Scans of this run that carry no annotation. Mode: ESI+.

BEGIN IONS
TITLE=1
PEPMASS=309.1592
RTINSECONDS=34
123.047 11
129.022 10
138.044 9
145.050 12
177.100 12
180.087 8
181.048 100
200.071 9
202.104 13
203.031 8
225.075 47
226.036 8
230.108 8
231.063 29
242.057 9
260.063 20
260.112 9
261.057 9
274.047 8
275.091 64
276.088 12
293.145 8
END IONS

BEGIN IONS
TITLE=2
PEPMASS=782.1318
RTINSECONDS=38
144.079 100
145.083 12
161.106 7
622.029 20
623.033 5
END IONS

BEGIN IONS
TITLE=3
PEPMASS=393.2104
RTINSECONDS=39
82.010 4
95.087 4
149.020 6
151.032 3
177.054 4
179.029 3
222.061 4
223.061 12
224.058 5
229.112 4
247.061 7
247.924 4
248.078 4
260.150 3
269.077 5
270.978 3
319.128 3
335.156 5
347.194 4
353.176 4
353.955 4
393.211 100
END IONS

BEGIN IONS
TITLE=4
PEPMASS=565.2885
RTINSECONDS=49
119.049 16
123.040 10
139.036 26
147.042 28
151.040 8
161.060 6
167.036 18
171.043 7
179.034 7
185.058 9
189.058 10
227.070 6
231.066 16
233.050 10
255.061 8
273.073 13
274.076 6
275.065 9
287.050 16
288.059 5
409.091 7
565.287 100
END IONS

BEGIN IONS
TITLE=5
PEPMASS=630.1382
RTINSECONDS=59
85.027 8
177.010 10
219.020 20
220.018 10
237.027 17
245.033 9
303.049 89
304.048 9
305.053 10
324.020 24
325.040 15
331.099 100
332.102 8
365.081 9
377.018 25
395.026 37
419.028 17
420.029 8
445.055 8
485.037 10
487.077 13
503.052 14
END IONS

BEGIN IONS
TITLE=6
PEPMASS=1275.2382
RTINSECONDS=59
303.057 11
363.037 8
416.996 6
452.984 5
488.999 5
501.016 6
503.026 12
504.036 5
517.029 5
519.022 100
520.018 24
521.025 12
633.133 10
634.137 14
657.896 5
658.007 71
659.009 33
659.999 7
665.081 48
666.079 9
667.076 6
967.129 5
END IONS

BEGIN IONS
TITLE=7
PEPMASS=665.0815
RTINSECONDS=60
234.988 6
303.044 8
374.991 5
387.948 5
388.960 9
392.989 12
393.966 6
415.974 8
416.982 10
430.998 8
444.004 5
452.979 7
519.019 17
540.013 7
602.024 5
621.924 6
622.026 100
623.035 13
END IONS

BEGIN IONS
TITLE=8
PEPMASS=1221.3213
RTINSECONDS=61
129.055 4
147.061 3
303.049 100
304.055 19
465.102 11
466.102 4
519.024 3
521.035 2
633.142 4
634.144 2
END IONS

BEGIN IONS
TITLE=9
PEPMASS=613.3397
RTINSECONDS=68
181.047 6
227.056 8
303.051 53
304.060 8
532.023 5
613.345 100
END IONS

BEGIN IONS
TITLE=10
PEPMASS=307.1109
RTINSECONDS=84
85.028 5
123.042 5
167.055 6
215.074 5
218.871 5
261.103 100
262.108 25
263.115 5
269.098 5
307.107 32
END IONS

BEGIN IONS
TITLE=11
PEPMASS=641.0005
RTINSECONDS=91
339.216 6
373.953 5
393.980 5
454.003 6
537.995 10
540.005 8
562.004 10
582.020 16
602.024 100
603.029 18
619.965 7
623.023 5
637.971 6
END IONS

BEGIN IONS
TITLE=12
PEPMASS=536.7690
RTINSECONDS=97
84.079 9
97.062 7
100.074 11
112.075 63
115.036 8
124.112 14
145.047 10
161.134 9
163.113 6
223.057 9
254.199 8
255.208 6
396.328 7
414.294 9
414.336 86
415.342 16
456.191 8
479.134 8
527.765 100
528.214 8
528.265 73
528.771 30
END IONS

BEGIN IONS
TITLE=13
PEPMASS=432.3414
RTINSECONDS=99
112.074 18
153.016 8
253.199 4
255.213 7
271.203 6
273.078 9
412.321 9
414.333 100
415.338 17
416.335 6
END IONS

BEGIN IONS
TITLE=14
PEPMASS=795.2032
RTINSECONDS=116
93.043 7
110.071 60
213.088 14
235.117 6
263.139 100
264.140 14
265.151 6
273.134 9
310.142 14
311.139 8
350.144 14
382.170 6
421.188 7
464.210 11
492.219 9
527.745 10
540.000 6
634.298 6
654.333 6
655.285 8
711.923 13
729.926 11
END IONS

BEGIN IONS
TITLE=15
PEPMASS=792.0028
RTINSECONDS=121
110.070 46
155.079 13
213.089 11
235.116 9
263.139 100
264.142 24
273.132 7
283.144 8
310.137 24
311.140 20
350.148 8
372.165 7
382.187 9
400.202 11
415.209 7
443.203 11
464.220 15
492.221 14
527.740 13
577.277 14
577.789 8
655.279 10
END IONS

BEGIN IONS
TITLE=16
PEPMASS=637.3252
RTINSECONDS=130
111.046 3
136.074 3
200.965 3
271.154 3
272.139 3
338.198 3
339.219 3
343.165 34
344.173 100
345.179 26
346.178 4
468.257 5
469.256 16
470.258 11
510.220 4
512.233 13
513.234 6
556.961 3
582.007 4
602.029 12
635.227 3
637.324 25
END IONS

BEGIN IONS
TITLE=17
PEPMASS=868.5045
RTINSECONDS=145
866.497 1
868.508 100
END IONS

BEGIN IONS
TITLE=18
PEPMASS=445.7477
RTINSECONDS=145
98.099 4
128.072 7
137.095 4
159.116 5
161.132 15
163.029 5
181.040 5
207.058 10
233.073 4
251.080 15
255.211 11
273.223 49
274.220 5
277.096 7
383.298 8
398.343 100
399.345 29
412.316 6
428.322 6
430.331 95
431.334 9
445.750 32
END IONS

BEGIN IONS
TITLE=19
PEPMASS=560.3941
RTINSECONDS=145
131.084 1
149.098 1
161.132 2
237.032 2
255.211 1
317.682 1
363.064 1
381.072 1
416.355 2
417.355 1
437.228 1
457.211 1
481.259 1
525.284 1
527.762 2
528.275 1
528.778 1
529.264 1
537.266 1
558.290 1
558.380 13
560.397 100
END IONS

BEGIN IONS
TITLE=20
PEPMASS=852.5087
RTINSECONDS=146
850.498 6
852.513 100
END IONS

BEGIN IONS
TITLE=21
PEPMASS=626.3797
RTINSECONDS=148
133.086 4
301.157 4
329.149 3
343.164 4
344.174 16
345.180 3
416.970 3
468.252 38
469.253 12
470.260 3
477.001 3
477.991 3
478.989 4
540.008 3
541.012 13
542.018 5
559.026 6
593.337 18
594.340 6
622.029 4
623.036 100
624.039 33
END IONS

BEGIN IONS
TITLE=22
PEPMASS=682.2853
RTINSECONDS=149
119.050 3
147.044 7
175.040 3
177.058 4
179.071 15
207.066 33
208.070 2
221.081 100
222.085 9
403.148 2
623.215 9
682.283 4
END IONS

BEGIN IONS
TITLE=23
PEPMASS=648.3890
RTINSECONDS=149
87.042 10
89.058 48
102.070 7
111.074 6
113.060 8
117.084 6
131.071 22
133.086 100
149.063 9
155.103 11
156.075 7
161.057 8
168.105 8
175.103 6
177.112 48
179.117 8
189.053 6
221.142 15
279.069 8
283.179 10
463.242 7
522.262 13
END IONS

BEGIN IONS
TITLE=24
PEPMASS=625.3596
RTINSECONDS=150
393.973 4
413.978 2
415.973 2
455.989 3
468.252 5
475.996 3
477.994 5
540.009 14
541.010 4
558.019 5
593.335 2
622.032 100
623.034 31
END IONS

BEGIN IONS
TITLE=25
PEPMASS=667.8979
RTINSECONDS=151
87.045 9
89.061 19
111.074 5
115.073 5
117.090 6
124.081 9
131.075 5
133.086 100
163.039 6
175.096 14
177.113 44
178.111 7
221.136 13
233.151 5
239.149 14
283.175 6
435.210 5
464.240 5
508.215 8
602.030 7
622.037 20
633.302 9
END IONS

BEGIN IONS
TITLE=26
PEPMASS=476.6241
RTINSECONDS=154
87.042 22
89.058 81
115.076 5
123.039 6
131.068 8
133.085 100
135.093 8
137.057 6
164.041 5
175.096 6
177.115 22
189.046 5
200.139 7
215.068 9
221.140 11
239.151 14
251.088 12
255.070 5
266.082 5
278.166 6
414.344 5
437.225 5
END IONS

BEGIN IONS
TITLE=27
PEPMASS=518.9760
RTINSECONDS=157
87.045 12
89.060 46
102.067 10
131.068 7
133.086 100
134.092 7
144.075 11
174.071 7
177.113 53
178.114 7
196.089 8
199.096 10
207.055 8
218.099 7
221.138 28
239.149 15
243.119 9
277.096 10
283.177 18
331.172 7
416.351 9
481.272 9
END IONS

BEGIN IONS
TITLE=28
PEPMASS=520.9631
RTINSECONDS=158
87.044 5
89.058 20
102.067 12
107.046 8
124.079 8
131.072 5
133.086 100
134.090 6
159.104 5
174.071 5
177.113 49
188.074 8
188.105 5
221.138 17
236.109 15
239.150 7
251.080 6
283.174 9
294.113 31
311.140 6
398.239 6
400.156 13
END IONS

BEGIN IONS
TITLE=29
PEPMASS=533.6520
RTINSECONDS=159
87.045 9
89.058 31
133.087 100
144.077 11
166.092 15
174.072 9
177.112 73
178.115 12
207.056 10
221.139 35
233.072 8
243.117 8
251.081 16
277.095 9
283.179 13
287.152 8
305.154 8
393.216 9
419.233 9
437.244 9
463.254 8
525.294 12
END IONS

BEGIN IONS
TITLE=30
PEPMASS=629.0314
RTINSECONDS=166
89.056 27
133.086 100
134.091 11
146.092 15
155.069 9
177.055 23
177.112 73
188.101 15
190.119 11
201.117 9
221.140 22
239.149 8
243.120 11
265.167 10
283.172 18
303.169 10
331.182 8
339.272 8
349.177 13
437.233 18
481.264 9
567.304 13
END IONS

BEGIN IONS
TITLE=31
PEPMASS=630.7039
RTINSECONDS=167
89.060 19
115.078 8
124.076 8
131.068 7
133.086 100
134.089 7
137.060 7
144.075 16
147.080 7
161.065 7
161.134 9
177.055 8
177.112 55
188.103 9
221.138 12
265.163 11
283.176 9
419.231 7
481.259 8
525.292 13
569.316 12
613.348 9
END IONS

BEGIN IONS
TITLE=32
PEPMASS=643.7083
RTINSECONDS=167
87.040 7
89.058 26
133.084 100
145.025 9
166.084 8
175.037 11
175.096 15
177.054 13
177.112 71
188.101 12
201.061 7
221.139 27
251.084 13
265.162 8
283.176 8
284.182 7
419.229 8
481.261 8
525.279 9
582.022 13
602.024 32
603.019 10
END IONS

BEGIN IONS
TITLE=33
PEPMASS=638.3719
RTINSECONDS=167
89.056 15
102.069 17
115.068 8
121.064 8
124.083 12
131.070 9
133.049 9
133.085 100
135.093 10
177.112 64
178.113 10
188.104 10
221.128 11
240.116 7
277.091 7
283.181 8
325.111 16
344.115 6
462.209 6
569.311 6
602.030 26
622.047 9
END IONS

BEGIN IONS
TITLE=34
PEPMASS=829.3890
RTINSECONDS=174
124.081 5
137.057 5
146.059 5
208.102 4
250.120 7
250.156 100
251.161 14
252.159 4
293.119 4
310.198 6
336.177 4
338.185 8
339.189 5
356.198 6
369.223 4
474.215 9
561.173 4
723.342 6
724.355 4
725.350 4
826.392 5
829.389 14
END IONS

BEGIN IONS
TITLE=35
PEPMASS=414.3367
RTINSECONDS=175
107.050 2
112.075 4
123.041 3
133.100 2
151.063 2
157.100 2
159.118 2
161.134 3
191.068 2
209.079 3
222.099 2
254.200 2
255.215 3
267.111 1
273.194 1
273.222 4
283.121 2
309.145 2
315.140 1
339.237 1
398.345 2
414.338 100
END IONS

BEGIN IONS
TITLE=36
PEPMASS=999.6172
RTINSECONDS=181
163.146 13
173.131 16
175.148 12
185.133 15
187.147 49
189.165 21
191.143 33
191.180 32
201.164 49
203.180 29
235.135 62
247.169 16
391.300 41
409.314 30
419.297 20
435.290 22
437.307 100
438.309 30
453.303 25
455.316 51
456.318 13
481.298 24
END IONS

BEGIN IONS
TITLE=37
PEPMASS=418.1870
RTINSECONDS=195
109.097 4
119.046 4
130.065 29
131.069 5
147.114 3
150.091 4
163.076 4
169.103 3
191.069 3
229.077 3
244.047 3
244.095 100
245.096 12
251.174 4
255.209 3
273.223 4
287.111 4
289.129 56
290.133 7
297.162 4
339.217 5
415.340 3
END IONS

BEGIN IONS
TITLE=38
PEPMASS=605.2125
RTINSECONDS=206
134.099 2
299.125 2
315.052 17
316.045 3
329.025 2
339.226 3
376.120 2
406.094 7
407.099 3
479.121 7
480.059 6
480.131 100
481.133 32
482.131 5
602.317 2
605.208 7
END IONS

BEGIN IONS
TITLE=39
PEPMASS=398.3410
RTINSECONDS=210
98.094 1
398.342 100
END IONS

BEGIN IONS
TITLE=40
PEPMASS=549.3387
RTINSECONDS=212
147.117 6
180.100 9
187.121 9
245.165 8
250.182 7
257.163 37
258.161 9
285.161 27
286.163 6
299.139 7
299.176 32
300.183 93
301.182 21
305.145 7
364.235 7
406.249 9
422.252 9
423.245 9
424.261 100
425.267 40
547.344 6
549.344 80
END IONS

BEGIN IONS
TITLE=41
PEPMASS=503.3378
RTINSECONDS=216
100.038 3
143.085 3
147.115 5
175.150 4
187.142 3
188.152 3
189.161 3
192.099 4
210.110 3
238.149 3
255.122 3
255.186 100
256.191 33
257.196 11
273.220 3
333.171 3
378.247 6
379.266 12
380.268 14
385.192 3
444.310 7
503.335 6
END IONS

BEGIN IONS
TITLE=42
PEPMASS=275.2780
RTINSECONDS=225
88.074 28
102.088 19
106.084 55
123.047 7
133.098 9
137.056 12
143.053 6
145.061 13
150.098 7
155.044 7
177.092 10
212.241 12
230.248 24
245.162 9
256.263 100
257.265 38
275.279 99
END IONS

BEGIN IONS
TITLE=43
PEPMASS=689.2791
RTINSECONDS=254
121.089 2
131.086 2
134.084 2
167.106 2
267.085 2
295.120 3
443.117 2
540.005 6
555.177 4
558.202 3
573.200 3
602.028 6
657.252 3
658.281 3
659.252 5
660.228 2
660.268 4
661.262 3
674.258 15
675.262 5
676.265 5
689.282 100
END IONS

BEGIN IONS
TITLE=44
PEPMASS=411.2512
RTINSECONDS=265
107.085 6
119.086 4
136.939 4
151.074 4
163.081 5
165.094 4
167.094 5
184.092 4
185.131 4
187.003 5
223.098 6
253.110 6
323.172 4
324.288 4
341.244 4
395.297 5
409.258 4
411.252 100
END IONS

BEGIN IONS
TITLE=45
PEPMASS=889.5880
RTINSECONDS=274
147.119 3
173.132 4
223.095 3
229.157 3
245.151 3
255.119 2
263.157 3
271.207 3
277.203 2
295.201 5
313.213 8
331.225 36
332.235 5
392.260 2
410.277 3
427.285 17
428.286 13
429.297 3
437.211 2
445.295 100
446.296 29
447.303 6
END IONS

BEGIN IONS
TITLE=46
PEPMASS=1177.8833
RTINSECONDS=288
339.268 6
357.278 100
358.282 26
359.286 3
375.289 15
376.293 4
785.593 8
786.595 4
END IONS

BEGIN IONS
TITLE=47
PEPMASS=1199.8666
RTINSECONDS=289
415.281 100
416.285 26
417.289 4
433.292 14
434.295 3
807.573 9
808.577 5
END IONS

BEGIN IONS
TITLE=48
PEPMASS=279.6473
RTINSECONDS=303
86.096 10
98.982 10
104.104 26
110.974 7
112.989 7
124.999 43
128.985 8
131.005 5
136.930 25
146.997 9
149.015 7
154.943 13
162.944 11
163.014 6
172.953 15
180.956 8
181.025 10
184.071 100
190.962 52
198.968 16
216.980 27
240.099 18
END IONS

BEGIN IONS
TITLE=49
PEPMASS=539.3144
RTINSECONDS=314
86.094 3
104.106 43
146.981 16
184.073 9
216.978 3
240.100 4
337.206 8
337.274 16
338.278 3
439.223 3
473.197 11
474.202 2
483.248 100
484.252 5
502.265 3
502.330 10
503.331 3
END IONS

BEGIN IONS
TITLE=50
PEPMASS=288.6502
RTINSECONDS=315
102.093 12
104.105 23
122.973 9
125.000 21
140.986 15
163.015 9
178.914 11
181.027 23
184.074 91
188.924 30
214.940 100
223.996 14
231.925 16
232.948 22
237.988 19
240.100 19
240.954 11
252.957 14
256.004 83
258.005 10
270.973 16
274.012 31
END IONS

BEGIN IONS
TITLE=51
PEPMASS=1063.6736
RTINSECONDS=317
104.106 49
105.108 3
184.072 75
185.078 3
258.114 5
483.251 12
502.330 7
503.320 2
507.248 8
520.339 100
521.343 18
522.339 9
526.335 3
527.326 2
542.322 18
543.327 4
544.338 98
545.340 26
546.345 4
566.317 11
567.318 4
1063.664 7
END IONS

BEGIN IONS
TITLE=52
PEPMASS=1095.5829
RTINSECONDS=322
109.100 2
111.042 3
123.114 2
127.036 4
191.000 7
209.012 5
239.237 31
240.241 4
257.246 3
265.037 2
313.272 11
314.275 3
537.304 24
538.308 9
539.287 100
540.291 28
541.289 9
END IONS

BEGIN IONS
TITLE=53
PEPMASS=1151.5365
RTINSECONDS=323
155.071 5
375.024 3
577.245 3
579.273 3
595.132 3
595.246 100
596.248 27
597.247 6
613.168 2
613.256 18
614.262 5
615.258 5
637.286 2
925.513 3
END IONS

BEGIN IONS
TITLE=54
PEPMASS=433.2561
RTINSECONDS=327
93.076 6
95.087 6
110.070 5
131.000 5
135.079 5
145.100 11
160.111 5
163.150 7
165.091 8
173.129 4
175.111 6
184.071 6
203.102 5
242.196 5
255.206 5
331.205 8
331.222 11
355.226 13
373.235 10
431.150 5
431.233 6
433.255 100
END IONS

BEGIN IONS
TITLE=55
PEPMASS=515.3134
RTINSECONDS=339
86.095 3
104.106 41
146.981 16
184.072 8
216.978 7
240.099 3
313.273 29
314.277 2
334.961 2
415.221 2
437.197 2
449.197 3
459.247 100
460.251 5
467.210 2
478.260 3
478.330 12
479.332 3
END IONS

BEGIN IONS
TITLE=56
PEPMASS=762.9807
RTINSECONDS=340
86.093 3
104.106 100
105.109 8
146.982 5
184.073 20
198.088 4
240.101 4
313.273 7
314.275 2
459.247 36
460.249 8
475.215 2
478.268 5
478.328 18
479.326 7
496.335 8
497.350 3
515.314 6
515.818 2
518.323 15
519.329 5
534.282 2
END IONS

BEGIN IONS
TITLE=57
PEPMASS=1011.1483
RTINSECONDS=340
104.106 48
105.108 3
184.073 6
198.089 2
459.248 43
460.251 7
478.329 3
496.339 14
497.345 3
510.351 4
518.321 100
519.323 17
END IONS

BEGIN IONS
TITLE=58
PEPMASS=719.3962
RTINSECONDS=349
97.030 1
109.097 1
121.100 2
184.074 1
203.055 3
211.132 3
251.126 3
285.102 1
299.107 1
307.219 1
341.201 2
343.217 1
353.203 2
376.218 1
469.208 9
469.286 1
470.201 2
491.257 20
492.256 6
493.259 1
558.357 2
719.395 100
END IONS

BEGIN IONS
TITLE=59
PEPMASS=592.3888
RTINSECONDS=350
95.059 4
114.128 4
115.088 4
130.097 3
149.133 5
157.101 6
158.077 4
175.117 6
182.088 6
199.119 18
200.104 11
217.130 100
218.136 8
229.998 3
261.096 10
273.145 7
285.116 4
286.151 6
303.111 4
320.136 10
367.284 6
592.393 48
END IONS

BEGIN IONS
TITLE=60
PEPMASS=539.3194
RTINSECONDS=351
93.071 2
100.074 2
107.050 2
119.082 2
184.073 6
185.042 2
195.104 2
203.057 3
223.066 2
242.080 2
246.995 2
260.079 2
277.084 2
335.198 2
359.027 4
385.344 2
495.345 2
539.319 100
END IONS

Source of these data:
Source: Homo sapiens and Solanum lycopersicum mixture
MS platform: maXis
Serum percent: 40
Material: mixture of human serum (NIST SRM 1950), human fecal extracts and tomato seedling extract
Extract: 70/30 methanol/water, SPE Oasis HLB
Study: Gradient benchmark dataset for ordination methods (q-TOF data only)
